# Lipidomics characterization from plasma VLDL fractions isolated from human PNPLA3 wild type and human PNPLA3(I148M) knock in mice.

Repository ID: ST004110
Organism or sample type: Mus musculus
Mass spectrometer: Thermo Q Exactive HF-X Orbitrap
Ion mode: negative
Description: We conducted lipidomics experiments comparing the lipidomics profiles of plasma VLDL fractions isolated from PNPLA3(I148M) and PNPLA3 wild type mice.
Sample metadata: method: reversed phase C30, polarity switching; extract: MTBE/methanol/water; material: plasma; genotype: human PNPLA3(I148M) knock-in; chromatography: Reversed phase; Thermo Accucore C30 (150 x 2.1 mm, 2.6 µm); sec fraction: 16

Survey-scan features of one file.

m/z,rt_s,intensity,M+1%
325.034,1416,7.6e4,-
756.946,1417,9.6e4,-
472.936,1417,8.9e4,-
457.166,1417,8.3e4,-
323.036,1417,8.1e4,-
200.919,1417,6.8e4,-
356.119,1417,6.0e4,-
262.989,1418,8.7e4,-
612.564,1419,2.0e5,-
588.835,1419,1.0e5,-
565.556,1419,7.4e4,-
551.541,1419,6.3e4,-
348.870,1420,1.5e5,-
378.918,1420,1.0e5,-
440.419,1420,1.0e5,-
253.089,1420,9.1e4,-
620.865,1420,8.5e4,-
508.894,1420,8.3e4,-
544.967,1421,1.2e5,-
490.858,1421,6.7e4,-
247.094,1421,1.1e5,-
231.048,1421,1.0e5,-
249.150,1421,9.2e4,-
454.435,1421,9.2e4,-
267.010,1421,8.0e4,-
237.087,1421,6.7e4,-
224.851,1422,1.4e5,-
375.164,1422,8.4e4,-
390.870,1422,7.0e4,-
325.184,1423,1.7e5,-
511.474,1423,7.8e4,-
333.938,1423,7.4e4,-
814.602,1424,1.6e5,-
852.964,1424,1.1e5,-
536.928,1424,6.6e4,-
243.060,1425,1.2e5,-
570.891,1425,9.9e4,-
458.895,1425,9.7e4,-
586.903,1425,9.7e4,-
258.917,1425,8.5e4,-
